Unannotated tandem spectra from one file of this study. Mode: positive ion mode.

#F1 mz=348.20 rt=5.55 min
high (above 50% of base peak): [330.248]
mid (10-50%): [185.077 / 329.214 / 331.291]
low (below 10%): [128.946 / 201.163 / 215.147 / 227.164 / 230.182 / 232.229 / 248.303 / 257.121 / 259.301 / 288.217 / 289.229 / 303.196 / 311.319 / 312.268]

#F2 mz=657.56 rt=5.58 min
high (above 50% of base peak): [613.382 / 638.244 / 639.283 / 640.281]
mid (10-50%): [314.161 / 527.263 / 528.246 / 541.179 / 542.209 / 544.231 / 545.227 / 566.045 / 567.132 / 568.292 / 612.167 / 614.454 / 615.386 / 647.555]

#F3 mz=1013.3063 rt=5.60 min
high (above 50% of base peak): [689.244 / 833.332 / 851.289 / 852.332 / 953.301 / 954.352]
mid (10-50%): [509.228 / 510.351 / 527.219 / 528.265 / 671.294 / 672.362 / 690.270 / 834.333 / 835.403 / 853.338 / 955.347 / 996.367]

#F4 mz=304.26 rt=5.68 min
high (above 50% of base peak): [285.203 / 287.167]
mid (10-50%): [244.168 / 245.224 / 286.175 / 288.238]
low (below 10%): [129.173 / 188.182 / 213.232 / 215.249 / 243.198 / 246.199 / 257.263 / 258.234 / 259.147 / 260.193 / 262.178 / 268.228]

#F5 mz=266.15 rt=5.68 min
high (above 50% of base peak): [248.137]
mid (10-50%): [166.074 / 175.094 / 220.255 / 221.142 / 230.135 / 247.093 / 249.109 / 257.323]
low (below 10%): [152.103 / 203.223 / 205.077 / 206.189 / 208.210 / 219.162 / 222.005 / 236.229 / 237.205]

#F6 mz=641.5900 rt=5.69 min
high (above 50% of base peak): [622.256 / 623.267 / 624.278]
mid (10-50%): [467.209 / 479.433 / 480.393 / 510.306 / 525.247 / 526.231 / 527.267 / 528.208 / 529.223 / 552.178 / 578.388 / 596.375 / 597.255 / 604.443 / 631.527]

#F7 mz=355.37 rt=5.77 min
high (above 50% of base peak): [336.219]
mid (10-50%): [192.073 / 225.140 / 255.135 / 264.269 / 265.210 / 266.180 / 273.195 / 283.337 / 292.289 / 294.259 / 297.931 / 308.168 / 309.214 / 310.279 / 319.341 / 337.249 / 338.286]

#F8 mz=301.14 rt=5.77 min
high (above 50% of base peak): [283.146]
mid (10-50%): [186.163 / 245.207 / 256.131 / 282.163 / 284.123]
low (below 10%): [171.037 / 205.226 / 210.148 / 227.070 / 228.221 / 238.262 / 254.187 / 255.175 / 264.296 / 265.318 / 272.299 / 294.254]

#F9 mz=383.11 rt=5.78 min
high (above 50% of base peak): [364.215 / 365.197]
mid (10-50%): [216.916 / 251.257 / 269.217 / 292.302 / 293.157 / 322.299 / 323.149 / 336.215 / 337.297 / 338.276 / 339.205 / 347.219 / 366.181 / 373.133 / 373.989]
low (below 10%): [270.299]

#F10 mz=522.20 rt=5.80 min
high (above 50% of base peak): [503.357 / 504.317]
mid (10-50%): [179.057 / 359.238 / 403.284 / 408.308 / 431.265 / 432.212 / 477.299 / 478.321 / 485.250 / 486.269 / 499.290 / 502.702 / 505.303 / 512.030 / 513.050 / 513.927]

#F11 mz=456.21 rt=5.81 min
high (above 50% of base peak): [438.169]
mid (10-50%): [347.128 / 437.195 / 439.206 / 446.523]
low (below 10%): [274.995 / 276.156 / 294.288 / 324.155 / 325.214 / 335.290 / 342.232 / 365.323 / 366.299 / 381.243 / 420.296 / 440.179 / 445.707]

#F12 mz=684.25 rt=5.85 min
high (above 50% of base peak): [527.231 / 641.409 / 665.299 / 666.354]
mid (10-50%): [341.029 / 445.250 / 528.222 / 543.202 / 568.268 / 623.671 / 627.399 / 639.386 / 640.352 / 647.274 / 648.415 / 667.375 / 674.071 / 675.051]

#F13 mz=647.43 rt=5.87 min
high (above 50% of base peak): [628.301 / 629.298]
mid (10-50%): [304.309 / 484.151 / 485.230 / 500.253 / 505.472 / 527.316 / 533.366 / 534.326 / 602.329 / 603.336 / 604.249 / 610.370 / 611.489 / 630.349 / 637.126 / 638.075]

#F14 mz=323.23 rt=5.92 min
high (above 50% of base peak): [192.115 / 304.363 / 305.267 / 306.197]
mid (10-50%): [160.091 / 195.136 / 232.032 / 233.178 / 234.260 / 262.156 / 263.254 / 265.217 / 276.241 / 277.236 / 279.285 / 314.215 / 314.841 / 315.979]

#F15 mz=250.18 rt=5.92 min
high (above 50% of base peak): [166.174 / 223.187 / 234.159]
mid (10-50%): [138.171 / 159.156 / 189.162 / 203.181 / 204.148 / 205.223 / 206.164 / 231.188 / 232.184 / 233.147]
low (below 10%): [154.156 / 191.150 / 207.165 / 221.133 / 221.995]

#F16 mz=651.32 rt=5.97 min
high (above 50% of base peak): [509.473 / 632.370 / 633.369]
mid (10-50%): [308.205 / 489.253 / 510.504 / 518.272 / 522.214 / 537.327 / 560.209 / 606.383 / 607.357 / 614.287 / 615.253 / 622.490 / 634.335 / 641.118 / 642.174]

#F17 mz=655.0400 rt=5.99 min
high (above 50% of base peak): [527.362 / 636.447 / 637.321]
mid (10-50%): [347.218 / 476.290 / 509.252 / 510.291 / 525.340 / 540.615 / 543.190 / 565.157 / 596.389 / 611.328 / 618.304 / 619.257 / 635.525 / 638.343 / 644.691]

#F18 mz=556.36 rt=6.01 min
high (above 50% of base peak): [537.367 / 538.313 / 539.327]
mid (10-50%): [393.218 / 394.121 / 441.224 / 442.261 / 465.474 / 466.299 / 495.383 / 497.219 / 511.329 / 512.227 / 519.539 / 536.754 / 545.751 / 546.575 / 547.349]

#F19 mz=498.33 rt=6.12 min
high (above 50% of base peak): [228.240 / 479.246 / 480.266 / 481.268 / 488.598]
mid (10-50%): [337.283 / 351.195 / 368.323 / 383.208 / 384.200 / 406.777 / 407.492 / 408.262 / 437.224 / 453.419 / 454.321 / 455.440 / 489.588]

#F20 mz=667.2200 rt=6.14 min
high (above 50% of base peak): [527.364 / 648.253 / 649.294]
mid (10-50%): [324.121 / 429.195 / 486.144 / 504.354 / 505.350 / 528.335 / 612.581 / 621.362 / 622.331 / 623.352 / 630.310 / 631.398 / 650.304 / 657.131 / 658.465]

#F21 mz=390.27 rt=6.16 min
high (above 50% of base peak): [371.214 / 372.264]
mid (10-50%): [227.151 / 261.264 / 274.241 / 275.294 / 345.218 / 353.170 / 373.325]
low (below 10%): [229.248 / 242.215 / 243.217 / 260.257 / 301.207 / 303.313 / 327.217 / 330.182 / 355.186]

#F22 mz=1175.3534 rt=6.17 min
high (above 50% of base peak): [852.331 / 1014.386 / 1116.367]
mid (10-50%): [509.215 / 671.227 / 672.243 / 689.308 / 690.282 / 833.303 / 834.259 / 851.318 / 853.402 / 996.362 / 997.358 / 1013.525 / 1015.350 / 1115.498 / 1117.365]

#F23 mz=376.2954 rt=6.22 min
high (above 50% of base peak): [357.246 / 358.246]
mid (10-50%): [129.088 / 228.290 / 229.192 / 244.211 / 260.216 / 261.299 / 263.148 / 285.089 / 286.262 / 332.363 / 339.242 / 340.354 / 345.345 / 359.286 / 366.653 / 367.655]

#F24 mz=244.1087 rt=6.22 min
high (above 50% of base peak): [226.144]
mid (10-50%): [198.214 / 203.193 / 209.204 / 225.139 / 227.115 / 234.845]
low (below 10%): [129.163 / 175.104 / 185.211 / 197.211 / 199.174 / 200.133 / 213.175 / 214.266 / 215.173 / 220.886 / 235.862]

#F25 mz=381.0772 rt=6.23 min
high (above 50% of base peak): [362.353 / 363.299]
mid (10-50%): [290.101 / 297.327 / 334.985 / 344.046 / 345.333 / 364.277 / 370.966 / 372.043 / 372.842]
low (below 10%): [238.051 / 250.304 / 296.257 / 323.301 / 334.039 / 335.969 / 350.186]

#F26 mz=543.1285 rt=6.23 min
high (above 50% of base peak): [524.264 / 525.349]
mid (10-50%): [363.175 / 381.256 / 397.270 / 413.348 / 428.316 / 429.141 / 430.278 / 453.270 / 468.458 / 498.135 / 508.327 / 516.508 / 526.376 / 527.451 / 533.104 / 534.285]

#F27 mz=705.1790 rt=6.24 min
high (above 50% of base peak): [686.420 / 687.365]
mid (10-50%): [362.349 / 363.141 / 525.326 / 543.289 / 559.423 / 585.199 / 614.252 / 622.377 / 624.516 / 645.350 / 660.375 / 661.354 / 669.251 / 685.423 / 688.432 / 695.516]

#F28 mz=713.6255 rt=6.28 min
high (above 50% of base peak): [527.316 / 622.088 / 670.370 / 694.349 / 695.388 / 696.349]
mid (10-50%): [370.075 / 543.118 / 552.376 / 584.319 / 598.432 / 623.487 / 655.373 / 668.323 / 669.315 / 671.358 / 703.076 / 704.199]

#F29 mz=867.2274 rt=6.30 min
high (above 50% of base peak): [705.246 / 807.240]
mid (10-50%): [687.114 / 808.319 / 847.603 / 848.508 / 849.403 / 850.450 / 865.630]
low (below 10%): [525.258 / 543.205 / 696.417 / 704.220 / 777.664 / 804.292 / 821.566 / 831.249 / 846.811]

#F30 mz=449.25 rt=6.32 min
high (above 50% of base peak): [222.984 / 381.215 / 403.076 / 430.328 / 431.291 / 432.249]
mid (10-50%): [288.317 / 330.254 / 332.314 / 360.108 / 365.238 / 402.374 / 405.227 / 413.080 / 414.273 / 439.102 / 440.091 / 440.911]

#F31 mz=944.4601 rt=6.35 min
high (above 50% of base peak): [816.459 / 899.537 / 900.432 / 926.516 / 927.461]
mid (10-50%): [670.492 / 770.499 / 798.528 / 799.556 / 817.515 / 882.468 / 883.412 / 898.763 / 901.556 / 914.526 / 924.633 / 925.465 / 928.535]

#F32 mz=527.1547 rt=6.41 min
high (above 50% of base peak): [347.201 / 365.142]
mid (10-50%): [366.237 / 467.199 / 509.271]
low (below 10%): [185.077 / 203.072 / 305.176 / 348.268 / 407.297 / 437.170 / 468.218 / 479.141 / 508.534 / 510.321]

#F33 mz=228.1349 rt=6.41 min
high (above 50% of base peak): [210.199 / 211.223]
mid (10-50%): [193.189 / 209.129]
low (below 10%): [114.141 / 116.140 / 129.132 / 149.952 / 158.994 / 166.149 / 170.162 / 184.193 / 190.990 / 212.238]

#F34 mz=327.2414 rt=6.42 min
high (above 50% of base peak): [122.095]
mid (10-50%): [206.185 / 217.124 / 281.124 / 308.224 / 309.207 / 310.292]
low (below 10%): [140.151 / 211.243 / 213.120 / 229.074 / 230.122 / 267.177 / 268.311 / 280.212 / 281.968 / 283.085 / 291.155]

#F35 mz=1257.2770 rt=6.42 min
high (above 50% of base peak): [851.301]
mid (10-50%): [395.401 / 538.229 / 769.228 / 933.170 / 963.036 / 1069.459 / 1094.503 / 1095.424 / 1096.373 / 1097.437 / 1123.572 / 1125.551 / 1194.742 / 1199.697 / 1201.634 / 1238.486 / 1239.528]

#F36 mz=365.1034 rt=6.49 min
high (above 50% of base peak): [203.195 / 305.105 / 347.183]
mid (10-50%): [185.135 / 348.255]
low (below 10%): [204.114 / 245.039 / 274.047 / 275.200 / 306.187 / 317.219 / 329.215 / 355.069 / 355.915]

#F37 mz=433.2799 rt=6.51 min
high (above 50% of base peak): [228.145]
mid (10-50%): [359.203 / 365.238 / 386.997 / 414.237 / 415.230 / 416.203 / 417.264]
low (below 10%): [207.138 / 263.227 / 272.116 / 299.225 / 302.309 / 315.334 / 344.189 / 353.227 / 397.294 / 424.121]

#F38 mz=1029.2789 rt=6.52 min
high (above 50% of base peak): [867.269 / 969.275]
mid (10-50%): [705.185 / 849.344 / 970.380 / 1011.374]
low (below 10%): [543.322 / 687.310 / 850.356 / 868.196 / 897.452 / 909.204 / 1010.436]

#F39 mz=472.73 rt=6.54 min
high (above 50% of base peak): [463.777]
mid (10-50%): [450.735 / 453.241 / 454.254 / 455.180 / 462.770 / 464.471]
low (below 10%): [244.186 / 310.262 / 311.209 / 339.271 / 340.232 / 358.198 / 359.302 / 428.228 / 436.318 / 442.066 / 456.225]

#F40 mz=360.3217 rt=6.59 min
high (above 50% of base peak): [341.211 / 342.246]
mid (10-50%): [129.111 / 179.103 / 213.001 / 227.173 / 228.139 / 229.154 / 246.138 / 247.203 / 254.232 / 263.260 / 270.228 / 300.264 / 315.323 / 325.145 / 336.689 / 343.118]

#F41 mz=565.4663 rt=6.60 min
high (above 50% of base peak): [546.297 / 547.306]
mid (10-50%): [402.369 / 403.329 / 417.151 / 418.237 / 435.261 / 436.394 / 444.251 / 450.346 / 451.317 / 452.246 / 520.281 / 521.344 / 528.442 / 529.320 / 548.389 / 555.569]

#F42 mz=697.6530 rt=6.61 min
high (above 50% of base peak): [527.283 / 678.324 / 679.349]
mid (10-50%): [354.245 / 444.978 / 526.628 / 528.311 / 543.319 / 565.285 / 583.371 / 607.259 / 608.268 / 652.411 / 653.414 / 654.530 / 655.487 / 680.382 / 687.290]

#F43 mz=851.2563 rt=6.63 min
high (above 50% of base peak): [509.248 / 527.258 / 671.234 / 689.281 / 791.281]
mid (10-50%): [347.182 / 672.272 / 690.301 / 731.303 / 792.341 / 833.277]
low (below 10%): [365.219 / 467.169 / 510.291 / 528.357 / 629.244 / 832.273 / 834.266]

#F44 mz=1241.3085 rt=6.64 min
high (above 50% of base peak): [835.278]
mid (10-50%): [429.210 / 691.216 / 836.271]
low (below 10%): [692.319 / 763.211 / 1097.280 / 1098.283 / 1169.248 / 1170.312]

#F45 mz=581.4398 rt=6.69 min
high (above 50% of base peak): [562.260 / 563.284]
mid (10-50%): [418.173 / 451.189 / 452.270 / 490.130 / 499.224 / 520.008 / 536.235 / 537.242 / 538.275 / 544.311 / 545.281 / 564.263 / 565.232 / 571.457 / 572.333 / 573.011]

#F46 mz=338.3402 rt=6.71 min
high (above 50% of base peak): [321.338]
mid (10-50%): [319.246 / 320.272]
low (below 10%): [109.069 / 149.181 / 163.204 / 177.213 / 198.186 / 205.144 / 207.258 / 209.265 / 219.225 / 226.125 / 233.268 / 247.266 / 257.213 / 277.221 / 329.317]

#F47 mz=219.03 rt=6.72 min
high (above 50% of base peak): [200.150 / 201.189]
mid (10-50%): [129.064 / 148.113 / 151.079 / 173.156 / 202.218 / 210.002]
low (below 10%): [84.120 / 120.086 / 147.136 / 155.036 / 158.145 / 159.033 / 172.172 / 176.113 / 182.122 / 209.050]

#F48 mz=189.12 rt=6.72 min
high (above 50% of base peak): [129.067 / 172.127]
mid (10-50%): [154.201 / 171.163]
low (below 10%): [86.099 / 126.133 / 143.150 / 146.110]

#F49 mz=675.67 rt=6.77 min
high (above 50% of base peak): [656.345 / 657.342 / 658.398]
mid (10-50%): [338.417 / 467.226 / 510.216 / 513.335 / 528.363 / 533.459 / 543.256 / 612.330 / 613.312 / 630.374 / 631.455 / 639.329 / 665.252 / 666.105 / 667.078]

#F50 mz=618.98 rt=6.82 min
high (above 50% of base peak): [600.261 / 601.369]
mid (10-50%): [438.354 / 559.365 / 582.248 / 583.390 / 609.100 / 610.032]
low (below 10%): [276.257 / 457.320 / 487.149 / 488.274 / 528.170 / 529.069 / 573.736 / 574.452 / 575.303 / 602.370]

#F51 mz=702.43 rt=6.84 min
high (above 50% of base peak): [683.270 / 684.297 / 685.359]
mid (10-50%): [358.981 / 527.277 / 539.311 / 569.201 / 580.030 / 611.431 / 644.383 / 657.242 / 658.377 / 659.396 / 666.289 / 667.332 / 686.321 / 693.122]
low (below 10%): [542.192]

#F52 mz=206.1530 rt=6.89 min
high (above 50% of base peak): [105.104 / 188.075]
low (below 10%): [187.089 / 189.139]

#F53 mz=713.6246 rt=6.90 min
high (above 50% of base peak): [527.166 / 671.460 / 696.284 / 697.331 / 698.350]
mid (10-50%): [372.108 / 373.181 / 438.315 / 528.299 / 553.200 / 624.131 / 657.398 / 670.446 / 672.422 / 673.517 / 679.331 / 699.465 / 705.284]

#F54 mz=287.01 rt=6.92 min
high (above 50% of base peak): [241.027 / 269.195]
mid (10-50%): [171.151 / 185.164 / 219.180 / 226.114 / 227.158 / 268.190 / 270.266 / 277.000]
low (below 10%): [158.135 / 175.205 / 208.141 / 228.159 / 229.139 / 242.217 / 251.130 / 252.154]

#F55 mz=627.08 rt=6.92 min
high (above 50% of base peak): [608.279 / 609.237]
mid (10-50%): [465.365 / 479.243 / 495.412 / 511.356 / 514.200 / 536.090 / 566.335 / 567.435 / 569.561 / 581.139 / 582.288 / 583.392 / 591.257 / 610.243 / 617.071 / 618.035]

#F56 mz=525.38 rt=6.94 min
high (above 50% of base peak): [506.217 / 507.250]
mid (10-50%): [353.130 / 354.017 / 362.325 / 363.304 / 408.195 / 409.233 / 434.111 / 435.169 / 464.367 / 480.247 / 481.236 / 489.226 / 508.290 / 515.080 / 515.979 / 516.788]

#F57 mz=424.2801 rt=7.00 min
high (above 50% of base peak): [237.075 / 406.290]
mid (10-50%): [265.273 / 266.174 / 277.211 / 282.161 / 310.228 / 334.084 / 365.158 / 366.964 / 378.316 / 388.175 / 405.213 / 407.275 / 415.060]
low (below 10%): [244.219 / 387.231 / 415.779]

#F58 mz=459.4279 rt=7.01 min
high (above 50% of base peak): [440.276 / 441.321]
mid (10-50%): [296.220 / 327.214 / 330.336 / 343.264 / 345.296 / 394.164 / 399.318 / 412.388 / 414.264 / 415.204 / 422.318 / 423.465 / 428.275 / 436.187 / 442.274 / 450.444]

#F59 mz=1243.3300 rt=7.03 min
high (above 50% of base peak): [835.228 / 836.251]
mid (10-50%): [429.186 / 691.275 / 837.256]
low (below 10%): [430.239 / 692.287 / 763.158 / 764.348 / 838.321 / 1097.282 / 1098.303 / 1099.384 / 1169.331 / 1170.336 / 1171.318]

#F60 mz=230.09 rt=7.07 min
high (above 50% of base peak): [116.102]
mid (10-50%): [114.070 / 184.132 / 211.124 / 212.124 / 213.229]
low (below 10%): [115.082 / 117.091 / 139.038 / 159.166 / 166.149 / 183.126 / 185.106]

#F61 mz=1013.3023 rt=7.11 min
high (above 50% of base peak): [689.239 / 833.297 / 851.337 / 953.308]
mid (10-50%): [509.207 / 527.328 / 671.300 / 690.240 / 834.299 / 852.334 / 893.318 / 954.375]
low (below 10%): [347.183 / 510.233 / 629.230 / 672.349 / 791.305 / 995.329]

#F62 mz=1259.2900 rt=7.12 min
high (above 50% of base peak): [835.313 / 1097.252 / 1098.314]
mid (10-50%): [691.188 / 836.293 / 851.142 / 853.208 / 854.280 / 933.277 / 997.158 / 1013.375 / 1141.670 / 1159.250 / 1220.774 / 1239.533 / 1240.572 / 1241.613 / 1249.979]

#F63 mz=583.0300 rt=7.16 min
high (above 50% of base peak): [564.256 / 565.284]
mid (10-50%): [420.247 / 421.257 / 454.185 / 467.229 / 468.242 / 492.287 / 509.400 / 522.228 / 524.390 / 538.348 / 539.301 / 547.240 / 566.379 / 573.086 / 573.922 / 574.594]

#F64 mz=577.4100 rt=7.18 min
high (above 50% of base peak): [558.307 / 559.332]
mid (10-50%): [234.159 / 396.216 / 414.237 / 447.279 / 448.278 / 463.318 / 517.167 / 532.309 / 533.325 / 540.264 / 560.360 / 567.813 / 568.549]
low (below 10%): [397.271 / 503.140 / 541.335]

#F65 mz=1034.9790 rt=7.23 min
high (above 50% of base peak): [627.421 / 1016.451 / 1017.245]
mid (10-50%): [628.324 / 742.963 / 824.510 / 830.609 / 872.345 / 936.932 / 962.574 / 974.212 / 975.049 / 976.126 / 1011.438 / 1014.947 / 1015.612 / 1017.985 / 1018.667]

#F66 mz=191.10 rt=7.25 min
high (above 50% of base peak): [130.150 / 173.116]
mid (10-50%): [112.070 / 113.094 / 122.134 / 123.019 / 129.069 / 144.125 / 149.989 / 172.054 / 174.184]
low (below 10%): [120.138 / 127.080 / 145.103 / 147.177 / 175.116 / 181.918 / 182.813]

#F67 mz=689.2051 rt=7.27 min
high (above 50% of base peak): [510.238 / 528.326 / 630.171]
mid (10-50%): [347.213 / 348.205 / 365.302 / 366.226 / 509.260 / 511.288 / 527.447 / 529.268 / 535.522 / 549.498 / 570.027 / 570.836 / 631.295 / 672.164 / 673.327]

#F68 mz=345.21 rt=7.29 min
high (above 50% of base peak): [326.272 / 327.236]
mid (10-50%): [214.089 / 232.194 / 255.212 / 263.315 / 275.959 / 277.066 / 285.076 / 298.144 / 299.129 / 300.159]
low (below 10%): [213.101 / 246.245 / 279.945 / 284.117 / 287.150 / 336.353]

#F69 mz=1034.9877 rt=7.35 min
high (above 50% of base peak): [900.496 / 967.896 / 968.923 / 989.697 / 991.254 / 993.177 / 1002.300]
mid (10-50%): [901.142 / 948.836 / 972.792 / 990.463 / 994.306 / 1003.158 / 1008.664 / 1014.139 / 1019.048 / 1019.768 / 1028.593]

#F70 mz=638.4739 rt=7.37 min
high (above 50% of base peak): [283.333 / 301.182 / 311.345 / 496.481 / 500.937 / 569.019 / 570.269 / 571.140 / 591.558 / 620.305]
mid (10-50%): [501.985 / 502.899 / 527.371 / 590.753 / 592.747 / 603.438 / 619.446 / 621.242]

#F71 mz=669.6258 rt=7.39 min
high (above 50% of base peak): [532.802 / 600.862 / 627.412]
mid (10-50%): [529.547 / 602.168 / 622.283 / 623.012 / 625.445 / 650.794 / 651.565]
low (below 10%): [464.554 / 465.271 / 602.995 / 605.010 / 613.465 / 626.758 / 633.429 / 645.497]

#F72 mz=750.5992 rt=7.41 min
high (above 50% of base peak): [682.935 / 717.440]
mid (10-50%): [525.537 / 614.065 / 614.987 / 621.540 / 681.220 / 681.925 / 684.478 / 699.300 / 700.282 / 704.004 / 704.937 / 715.804 / 731.542 / 732.211 / 732.826 / 733.586]

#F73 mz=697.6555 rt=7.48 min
high (above 50% of base peak): [360.323 / 361.369 / 562.977 / 630.896]
mid (10-50%): [221.150 / 369.175 / 425.329 / 557.559 / 561.853 / 629.963 / 631.750 / 641.437 / 652.135 / 652.948 / 655.407 / 656.418 / 680.083 / 680.990]

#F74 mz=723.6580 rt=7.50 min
high (above 50% of base peak): [586.855 / 654.751 / 655.715 / 704.826]
mid (10-50%): [634.177 / 656.739 / 665.169 / 668.899 / 674.003 / 676.817 / 677.886 / 688.880 / 690.031 / 691.992 / 699.688 / 700.506 / 705.547 / 713.916]

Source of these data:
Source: Bacillus
Acquired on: LTQ FT
Material: bacterial colony
Method: nanoDESI LTQ FT
Dataset: MS/MS networking guided analysis of molecule and gene cluster families - Figure 1
Accession: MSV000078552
